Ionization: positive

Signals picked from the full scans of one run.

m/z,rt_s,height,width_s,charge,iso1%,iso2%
1122.999,350,1.1e1,4,-,-,-
102.017,350,7.4e0,5,-,-,-
111.985,351,2.0e1,6,-,-,-
130.017,351,9.1e0,5,-,-,-
139.995,352,6.1e0,5,-,-,-
110.023,352,1.9e1,9,-,-,-
111.520,352,6.1e0,5,-,-,-
172.000,353,9.3e0,6,-,-,-
776.271,353,3.0e0,5,-,-,-
139.043,353,3.2e1,3,-,-,-
102.013,353,7.1e0,8,-,-,-
1429.512,353,4.5e0,4,-,-,-
121.031,354,1.3e1,4,-,-,-
775.212,354,1.0e1,3,-,-,-
111.986,355,1.8e1,7,-,-,-
171.154,355,6.1e0,3,-,-,-
100.510,356,8.1e0,3,-,-,-
169.983,357,2.0e1,2,-,-,-
111.520,357,8.1e0,7,-,-,-
114.969,358,8.1e0,4,-,-,-
100.017,360,7.1e0,3,-,-,-
1310.628,360,6.1e0,6,-,-,-
117.939,361,1.2e1,4,-,-,-
303.890,361,7.9e0,4,-,-,-
141.959,361,3.4e1,5,-,-,-
115.967,361,1.4e1,14,-,-,-
469.123,361,1.4e1,3,-,-,-
156.968,362,1.2e1,4,-,-,-
112.017,362,2.6e1,6,-,-,-
102.013,362,7.1e0,4,-,-,-
113.016,362,5.1e0,8,-,-,-
775.224,363,2.7e1,5,-,-,-
100.509,363,1.7e1,6,-,-,-
158.012,364,2.1e1,6,-,-,-
159.969,364,1.1e1,4,-,-,-
659.207,365,3.3e1,2,1,36,-
145.934,366,1.2e1,5,-,-,-
140.954,366,4.1e0,4,-,-,-
671.204,367,2.3e1,5,-,-,-
130.015,367,1.0e1,5,-,-,-
629.133,367,1.7e1,4,-,-,-
114.977,367,1.4e1,3,-,-,-
1123.288,368,8.1e0,4,-,-,-
110.021,368,1.8e1,16,-,-,-
158.003,369,1.6e1,4,-,-,-
1702.695,369,3.0e0,3,-,-,-
154.993,370,1.8e1,5,-,-,-
117.967,370,5.1e0,3,-,-,-
169.982,370,1.8e1,4,-,-,-
112.963,371,1.5e1,4,-,-,-
100.511,371,1.4e1,12,-,-,-
186.965,372,3.7e1,5,-,-,-
258.891,372,1.0e1,4,-,-,-
303.877,372,6.1e0,5,-,-,-
158.008,372,1.7e1,4,-,-,-
138.979,372,5.1e0,5,-,-,-
243.889,373,5.1e0,3,-,-,-
112.020,374,2.8e1,14,-,-,-
129.949,374,3.0e0,5,-,-,-
111.984,374,1.6e1,4,-,-,-
115.968,375,1.4e1,10,-,-,-
208.950,375,6.7e0,5,-,-,-
143.963,376,1.4e1,2,-,-,-
112.958,377,8.1e0,5,-,-,-
129.949,377,3.0e0,5,-,-,-
179.147,378,1.2e1,4,-,-,-
126.960,378,6.1e0,9,-,-,-
430.137,379,3.0e1,5,-,-,-
145.926,379,9.1e0,5,-,-,-
431.152,379,7.1e0,5,-,-,-
156.970,380,1.2e1,12,-,-,-
258.894,380,8.4e0,4,-,-,-
114.977,381,8.1e0,4,-,-,-
112.018,381,3.1e1,7,-,-,-
113.012,381,7.1e0,4,-,-,-
111.520,382,9.1e0,6,-,-,-
127.967,382,5.1e0,5,-,-,-
159.963,383,1.3e1,7,-,-,-
778.239,384,2.7e1,4,-,-,-
556.174,384,2.1e1,4,-,-,-
112.962,384,1.2e1,7,-,-,-
417.076,384,1.0e1,5,-,-,-
574.192,384,1.0e1,3,-,-,-
824.309,384,1.7e1,4,-,-,-
156.967,384,7.1e0,3,-,-,-
171.991,385,1.3e1,6,-,-,-
129.958,385,3.0e0,4,-,-,-
875.191,385,1.1e1,3,-,-,-
102.095,385,8.1e0,6,-,-,-
114.971,386,1.9e1,5,-,-,-
765.244,386,6.5e0,5,-,-,-
169.981,386,1.5e1,6,-,-,-
100.013,386,3.0e0,7,-,-,-
158.009,387,1.5e1,11,-,-,-
115.967,387,1.1e1,5,-,-,-
149.953,388,6.1e0,4,-,-,-
208.959,388,4.1e0,3,-,-,-
729.212,389,1.4e1,4,-,-,-
153.997,389,3.0e0,5,-,-,-
155.982,389,3.0e0,4,-,-,-
1461.808,389,4.1e0,5,-,-,-
158.004,390,2.2e1,6,-,-,-
102.017,391,7.1e0,15,-,-,-
117.933,391,6.1e0,3,-,-,-
111.984,391,2.9e1,12,-,-,-
165.993,391,7.1e0,4,-,-,-
149.958,391,7.1e0,4,-,-,-
131.965,392,6.1e0,2,-,-,-
111.526,393,1.3e1,5,-,-,-
159.965,393,1.2e1,8,-,-,-
126.970,393,6.1e0,4,-,-,-
125.977,393,4.1e0,3,-,-,-
139.993,394,9.1e0,5,-,-,-
102.092,394,7.1e0,7,-,-,-
524.794,394,2.0e0,5,-,-,-
113.020,395,5.1e0,6,-,-,-
730.378,395,3.0e0,4,-,-,-
144.988,395,3.0e0,5,-,-,-
231.958,396,3.0e0,3,-,-,-
711.361,396,5.1e0,4,-,-,-
189.096,396,3.0e0,3,-,-,-
115.970,397,1.6e1,6,-,-,-
156.969,397,1.4e1,5,-,-,-
223.988,397,5.1e0,4,-,-,-
110.021,398,2.0e1,8,-,-,-
130.009,398,5.4e0,4,-,-,-
167.987,399,4.1e0,5,-,-,-
997.296,399,2.0e0,5,-,-,-
114.970,399,1.0e1,5,-,-,-
127.969,399,4.1e0,5,-,-,-
213.898,400,3.0e0,4,-,-,-
1010.496,400,2.0e0,5,-,-,-
145.935,400,1.7e1,6,-,-,-
111.520,401,9.1e0,6,-,-,-
112.515,401,4.1e0,4,-,-,-
1157.899,401,3.0e0,5,-,-,-
158.009,402,2.6e1,6,-,-,-
169.982,402,2.1e1,4,-,-,-
258.889,402,1.0e1,4,-,-,-
171.151,402,3.0e0,3,-,-,-
925.273,402,2.0e0,5,-,-,-
140.962,403,5.2e0,5,-,-,-
981.600,403,2.0e0,5,-,-,-
208.945,404,5.1e0,5,-,-,-
116.975,404,4.1e0,6,-,-,-
167.977,404,4.1e0,7,-,-,-
202.961,404,3.0e0,2,-,-,-
843.102,404,2.0e0,5,-,-,-
117.940,405,8.6e0,10,-,-,-
110.523,405,4.1e0,3,-,-,-
313.930,406,2.0e0,4,-,-,-
115.967,406,1.5e1,6,-,-,-
131.974,407,4.1e0,7,-,-,-
877.267,408,6.1e0,4,-,-,-
208.955,408,5.1e0,5,-,-,-
164.000,408,3.0e0,4,-,-,-
125.968,409,4.1e0,4,-,-,-
158.005,409,1.4e1,5,-,-,-
130.012,409,1.1e1,3,-,-,-
172.000,411,1.4e1,3,-,-,-
169.984,411,1.4e1,4,-,-,-
115.965,411,1.5e1,3,-,-,-
1048.668,411,2.0e0,4,-,-,-
143.962,412,1.1e1,5,-,-,-
102.129,412,4.1e0,4,-,-,-
102.094,413,7.1e0,6,-,-,-
187.957,414,4.1e0,4,-,-,-
156.966,414,1.0e1,7,-,-,-
201.013,414,4.1e0,4,-,-,-
165.979,415,6.1e0,4,-,-,-
143.038,415,3.0e0,6,-,-,-
129.956,415,3.0e0,3,-,-,-
112.522,415,6.1e0,6,-,-,-
157.002,415,5.1e0,5,-,-,-
101.515,416,3.0e0,7,-,-,-
110.021,417,2.3e1,13,-,-,-
126.961,417,5.1e0,4,-,-,-
599.321,418,3.2e1,5,-,-,-
184.975,418,7.3e0,5,-,-,-
100.513,419,1.4e1,5,-,-,-
159.968,419,1.3e1,7,-,-,-
112.959,419,1.1e1,5,-,-,-
112.519,420,5.1e0,3,-,-,-
193.926,420,3.0e0,4,-,-,-
124.960,420,5.1e0,4,-,-,-
303.892,421,1.0e1,4,-,-,-
155.003,421,1.5e1,7,-,-,-
1162.436,421,2.0e0,3,-,-,-
147.976,422,3.2e0,5,-,-,-
112.015,423,2.4e1,4,-,-,-
967.364,423,3.0e0,7,-,-,-
165.989,424,4.1e0,2,-,-,-
313.917,424,3.0e0,3,-,-,-
330.087,424,1.4e1,6,-,-,-
111.522,424,1.1e1,4,-,-,-
117.964,424,1.0e1,5,-,-,-
236.946,424,7.1e0,5,-,-,-
101.071,424,4.1e0,5,-,-,-
498.177,424,4.1e0,4,-,-,-
112.959,425,1.2e1,3,-,-,-
